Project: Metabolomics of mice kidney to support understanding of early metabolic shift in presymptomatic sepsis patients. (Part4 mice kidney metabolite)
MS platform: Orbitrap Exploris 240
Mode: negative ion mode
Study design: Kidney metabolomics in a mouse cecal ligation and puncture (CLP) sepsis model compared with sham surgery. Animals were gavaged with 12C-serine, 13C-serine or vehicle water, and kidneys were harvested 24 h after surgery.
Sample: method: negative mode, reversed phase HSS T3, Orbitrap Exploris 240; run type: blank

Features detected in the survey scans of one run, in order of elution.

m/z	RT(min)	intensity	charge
128.871	3.70	3.1e4	-
210.879	3.71	7.2e4	-
261.851	3.76	2.8e4	-
656.715	3.77	1.3e5	-
496.790	3.77	5.6e4	-
101.934	3.84	4.9e4	-
163.897	3.84	4.2e4	-
99.926	3.84	3.9e4	-
134.895	3.84	3.9e4	-
115.921	3.84	3.6e4	-
224.921	3.84	3.0e4	-
121.905	3.84	2.9e4	-
293.864	3.88	2.6e4	-
303.893	3.89	3.4e4	-
267.887	3.91	4.0e4	-
218.867	3.91	2.4e4	-
216.871	3.96	3.6e4	-
512.794	3.99	3.4e4	-
274.859	4.00	7.9e4	-
106.944	4.00	3.1e4	-
751.866	4.00	3.0e4	-
294.841	4.00	2.9e4	-
316.870	4.00	2.5e4	-
606.944	4.01	1.4e5	1
298.050	4.01	1.0e5	-
128.878	4.01	9.5e4	-
349.868	4.01	9.0e4	-
403.008	4.01	6.4e4	-
300.992	4.01	5.7e4	-
187.861	4.01	5.4e4	-
327.084	4.01	3.9e4	-
239.087	4.01	3.7e4	-
92.920	4.01	3.7e4	-
189.858	4.01	3.4e4	-
309.070	4.01	3.3e4	-
434.011	4.01	3.2e4	-
149.887	4.01	3.2e4	-
345.028	4.01	2.5e4	-
378.229	4.02	1.2e5	1
283.077	4.02	1.2e5	-
267.012	4.02	8.9e4	-
343.031	4.02	8.7e4	-
702.096	4.02	8.7e4	1
424.235	4.02	8.3e4	-
326.206	4.02	6.4e4	-
103.920	4.02	6.4e4	-
416.201	4.02	6.2e4	-
266.023	4.02	5.8e4	-
302.989	4.02	5.7e4	-
397.214	4.02	5.1e4	-
397.276	4.02	5.1e4	-
484.189	4.02	4.9e4	-
902.612	4.02	4.7e4	-
233.051	4.02	4.4e4	-
383.233	4.02	4.3e4	-
398.005	4.02	4.3e4	-
229.937	4.02	4.3e4	-
638.309	4.02	4.2e4	-
543.157	4.02	4.2e4	-
393.202	4.02	4.1e4	-
89.941	4.02	4.1e4	-
185.947	4.02	3.8e4	-
443.220	4.02	3.7e4	-
157.931	4.02	3.6e4	-
299.058	4.02	3.3e4	-
305.870	4.02	3.1e4	-
562.205	4.02	3.0e4	-
223.073	4.02	2.9e4	-
589.942	4.02	2.9e4	-
439.208	4.02	2.6e4	-
506.168	4.02	2.6e4	-
256.119	4.02	2.6e4	-
520.375	4.03	1.3e5	-
277.041	4.03	1.3e5	-
475.376	4.03	9.5e4	-
335.228	4.03	9.0e4	-
240.076	4.03	7.4e4	-
432.011	4.03	7.3e4	-
302.063	4.03	5.8e4	-
589.369	4.03	5.6e4	-
447.206	4.03	5.1e4	-
87.925	4.03	5.0e4	-
339.838	4.03	4.7e4	-
230.047	4.03	4.6e4	-
140.150	4.03	4.5e4	-
377.223	4.03	4.3e4	-
268.020	4.03	4.2e4	-
474.370	4.03	4.0e4	-
442.016	4.03	3.7e4	-
604.949	4.03	3.4e4	-
329.099	4.03	3.3e4	-
175.942	4.03	3.3e4	-
548.938	4.03	3.2e4	-
527.163	4.03	2.9e4	-
242.091	4.03	2.8e4	-
258.086	4.03	2.8e4	-
287.076	4.03	2.8e4	-
560.939	4.03	2.7e4	-
303.071	4.03	2.7e4	-
539.163	4.03	2.5e4	-
186.934	4.03	2.4e4	-
126.881	4.05	1.3e5	-
378.212	4.05	1.2e5	-
493.211	4.05	9.5e4	-
232.931	4.05	8.0e4	-
424.217	4.05	7.5e4	-
188.941	4.05	7.3e4	1
164.836	4.05	7.0e4	-
369.189	4.05	5.6e4	-
330.072	4.05	4.6e4	-
344.038	4.05	4.4e4	-
197.890	4.05	3.9e4	-
158.908	4.06	7.8e4	-
274.038	4.06	6.4e4	-
283.060	4.06	4.1e4	-
443.004	4.06	3.9e4	-
248.887	4.06	3.5e4	-
398.059	4.06	2.6e4	-
213.918	4.07	6.7e4	-
352.053	4.07	5.3e4	-
183.848	4.07	4.2e4	-
320.864	4.07	2.9e4	-
238.858	4.07	2.8e4	-
605.937	4.07	2.7e4	-
266.006	4.07	2.6e4	-
302.875	4.07	2.5e4	-
203.889	4.08	5.4e4	-
159.894	4.09	3.4e4	-
133.907	4.13	1.2e5	-
143.884	4.13	8.4e4	-
242.887	4.13	7.2e4	-
85.947	4.13	7.0e4	-
210.879	4.13	5.3e4	-
119.908	4.13	5.3e4	-
267.887	4.13	3.7e4	-
101.934	4.13	3.4e4	-
159.860	4.13	3.2e4	-
115.921	4.13	2.6e4	-
134.895	4.13	2.4e4	-
293.885	4.14	1.3e5	-
303.913	4.14	1.2e5	-
275.919	4.14	1.1e5	-
189.871	4.14	1.1e5	-
213.873	4.14	1.1e5	-
265.890	4.14	1.1e5	-
252.916	4.14	9.0e4	-
220.909	4.14	7.2e4	-
169.907	4.14	6.5e4	-
145.881	4.14	5.3e4	-
295.882	4.14	4.7e4	-
157.863	4.14	4.5e4	-
114.918	4.14	3.2e4	-
500.784	4.16	4.9e4	-
469.781	4.16	3.0e4	-
224.921	4.16	2.5e4	-
461.795	4.17	3.6e4	-
352.853	4.18	8.7e4	-
646.686	4.18	3.0e4	-
133.907	4.19	1.0e5	-
463.793	4.19	4.7e4	1
216.870	4.19	3.6e4	-
342.825	4.19	3.2e4	-
228.897	4.19	2.5e4	-
656.715	4.20	1.4e5	1
223.902	4.20	1.3e5	-
465.787	4.20	1.2e5	-
248.904	4.20	1.2e5	-
599.717	4.20	2.5e4	-
498.785	4.22	8.1e4	1
102.934	4.22	7.9e4	-
494.790	4.23	8.2e4	-
453.786	4.23	7.9e4	-
145.941	4.23	5.1e4	-
654.720	4.23	3.7e4	-
87.009	4.27	3.9e4	-
136.863	4.31	1.2e5	-
178.880	4.31	4.9e4	-
210.884	4.31	4.5e4	-
253.965	4.34	3.8e4	-
218.868	4.39	2.9e4	-
216.871	4.41	3.6e4	-
100.905	4.42	2.8e4	-
102.934	4.43	6.5e4	-
455.758	4.45	3.4e4	-
191.020	4.50	5.0e4	-
237.933	4.51	3.3e4	-
229.902	4.51	3.2e4	-
227.905	4.53	3.2e4	-
466.792	4.54	4.3e4	-
484.789	4.56	4.5e4	-
212.882	4.56	3.8e4	-
611.718	4.60	4.2e4	-
246.965	4.60	4.2e4	-
216.870	4.61	3.5e4	-
240.872	4.62	6.5e4	-
244.884	4.62	2.7e4	-
305.860	4.62	2.4e4	-
274.960	4.65	2.5e4	-
486.787	4.67	2.6e4	-
455.787	4.68	3.4e4	-
216.870	4.69	3.7e4	-
121.905	4.69	2.9e4	-
98.907	4.72	4.5e4	-
318.798	4.72	2.8e4	-
298.835	4.73	2.6e4	-
137.036	4.79	2.9e4	-
309.856	4.97	5.0e4	-
216.872	4.97	3.4e4	-
255.861	4.97	3.1e4	-
556.719	5.02	3.3e4	-
349.836	5.02	2.9e4	-
554.720	5.03	4.3e4	-
337.861	5.03	2.9e4	-
408.789	5.03	2.7e4	-
103.040	5.04	5.3e4	-
247.962	5.05	3.6e4	-
280.869	5.05	2.5e4	-
533.774	5.07	3.7e4	-
133.907	5.08	1.0e5	-
227.905	5.09	6.6e4	-
420.841	5.09	2.6e4	-
229.902	5.10	5.0e4	-
237.933	5.12	4.5e4	-
267.848	5.14	4.7e4	-
216.871	5.14	3.4e4	-
126.874	5.17	4.6e4	-
216.870	5.19	3.6e4	-
285.909	5.20	3.5e4	-
223.840	5.23	4.3e4	-
325.833	5.23	2.5e4	-
275.824	5.24	2.8e4	-
179.842	5.25	3.4e4	-
200.851	5.25	2.5e4	-
255.822	5.26	1.0e5	-
203.844	5.26	4.9e4	-
521.774	5.26	4.6e4	-
235.858	5.26	3.2e4	-
257.819	5.28	1.1e5	-
242.852	5.28	3.7e4	-
220.845	5.29	2.8e4	-
143.865	5.29	2.5e4	-
297.827	5.30	5.0e4	-
240.855	5.30	4.6e4	-
308.864	5.31	5.4e4	-
334.864	5.31	4.1e4	-
247.885	5.31	2.7e4	-
326.830	5.33	1.4e5	-
328.828	5.33	5.7e4	-
482.790	5.33	5.5e4	-
275.880	5.33	5.3e4	-
476.776	5.33	4.4e4	-
203.906	5.33	4.4e4	-
185.884	5.33	4.0e4	-
141.868	5.33	3.8e4	-
340.854	5.33	3.6e4	-
404.846	5.33	3.5e4	-
338.859	5.35	9.6e4	-
203.886	5.35	6.9e4	-
252.830	5.35	2.4e4	-
250.884	5.35	2.4e4	-
234.924	5.36	5.2e4	-
169.925	5.36	5.1e4	-
216.870	5.36	3.5e4	-
211.831	5.36	3.1e4	-
466.817	5.36	3.0e4	-
148.879	5.37	1.4e5	-
232.859	5.37	3.8e4	-
273.827	5.37	3.0e4	-
184.856	5.38	4.2e4	-
191.860	5.38	2.8e4	-
230.843	5.40	8.7e4	-
375.843	5.40	3.2e4	-
218.868	5.41	2.7e4	-
123.878	5.42	1.1e5	-
224.895	5.42	7.4e4	-
122.894	5.42	5.8e4	-
159.897	5.42	4.7e4	-
289.934	5.42	4.7e4	-
243.890	5.42	4.2e4	-
173.876	5.42	3.4e4	-
215.905	5.42	3.1e4	-
193.857	5.42	2.7e4	-
283.856	5.43	1.1e5	-
265.851	5.43	7.1e4	-
102.934	5.43	6.4e4	-
214.867	5.43	2.9e4	-
269.877	5.43	2.8e4	-
228.846	5.45	1.4e5	-
201.889	5.45	1.4e5	-
173.926	5.45	1.2e5	-
165.844	5.45	1.0e5	-
213.915	5.45	9.7e4	-
85.947	5.45	8.9e4	-
199.805	5.45	8.9e4	-
163.897	5.45	7.4e4	-
285.853	5.45	7.0e4	-
279.905	5.45	6.4e4	-
134.895	5.45	5.3e4	-
185.875	5.45	5.1e4	-
115.921	5.45	4.9e4	-
142.914	5.45	4.8e4	-
171.879	5.45	4.7e4	-
150.877	5.45	4.6e4	-
121.905	5.45	4.6e4	-
99.926	5.45	3.5e4	-
220.814	5.45	3.4e4	-
171.947	5.45	3.4e4	-
130.936	5.45	3.3e4	-
186.903	5.45	3.2e4	-
218.817	5.45	2.9e4	-
193.839	5.45	2.4e4	-
157.899	5.46	7.0e4	-
534.780	5.46	2.6e4	-
231.871	5.47	1.0e5	-
320.886	5.47	8.0e4	-
316.801	5.47	4.8e4	-
233.861	5.47	4.7e4	-
161.046	5.47	4.0e4	-
310.857	5.47	2.7e4	-
170.833	5.48	1.3e5	-
187.861	5.48	1.1e5	-
183.848	5.48	1.1e5	-
189.858	5.48	8.0e4	-
172.830	5.48	7.6e4	-
185.845	5.48	7.4e4	-
193.877	5.48	6.5e4	-
258.916	5.48	5.9e4	-
207.919	5.48	4.0e4	-
159.916	5.48	2.5e4	-
638.916	5.50	1.0e5	-
315.049	5.51	1.4e5	-
591.106	5.51	1.1e5	-
316.057	5.51	1.0e5	-
288.091	5.51	8.9e4	-
429.977	5.51	7.8e4	-
265.023	5.51	7.4e4	-
766.040	5.51	7.3e4	1
473.988	5.51	6.7e4	-
392.146	5.51	6.0e4	-
507.163	5.51	6.0e4	-
465.954	5.51	4.5e4	-
344.007	5.51	4.3e4	-
334.097	5.51	3.8e4	-
199.007	5.51	3.8e4	-
593.107	5.51	3.7e4	-
203.087	5.51	3.5e4	-
361.056	5.51	3.4e4	-
201.071	5.51	2.8e4	-
302.080	5.52	1.4e5	-
229.937	5.52	1.3e5	-
143.952	5.52	1.2e5	-
390.149	5.52	1.2e5	-
299.919	5.52	1.1e5	-
175.942	5.52	1.1e5	-
458.152	5.52	1.0e5	-
630.275	5.52	1.0e5	-
684.278	5.52	9.9e4	-
343.995	5.52	9.2e4	-
186.934	5.52	9.2e4	-
718.230	5.52	7.9e4	-
432.144	5.52	6.2e4	-
508.009	5.52	6.2e4	-
141.936	5.52	6.1e4	-
295.999	5.52	6.1e4	-
191.020	5.52	6.0e4	-
398.163	5.52	5.1e4	-
581.151	5.52	4.8e4	-
189.940	5.52	4.8e4	-
448.010	5.52	4.8e4	-
493.994	5.52	4.5e4	-
142.944	5.52	4.4e4	-
462.165	5.52	4.3e4	-
346.007	5.52	3.9e4	-
205.035	5.52	3.2e4	-
168.989	5.52	2.9e4	-
180.033	5.52	2.7e4	-
786.217	5.52	2.5e4	-
221.903	5.52	2.5e4	-
305.989	5.53	1.2e5	-
309.984	5.53	1.1e5	-
262.018	5.53	1.1e5	-
433.133	5.53	9.6e4	-
306.028	5.53	7.4e4	-
322.998	5.53	6.9e4	-
301.989	5.53	6.6e4	-
272.047	5.53	6.3e4	-
290.057	5.53	5.9e4	-
241.083	5.53	5.2e4	-
316.018	5.53	5.1e4	-
311.981	5.53	4.5e4	-
590.101	5.53	3.3e4	-
260.096	5.53	3.0e4	-
327.011	5.53	2.9e4	-
110.976	5.53	2.8e4	-
463.982	5.54	1.3e5	-
457.146	5.54	1.2e5	-
557.155	5.54	1.1e5	-
335.042	5.54	8.9e4	-
325.014	5.54	8.0e4	-
361.071	5.54	5.4e4	-
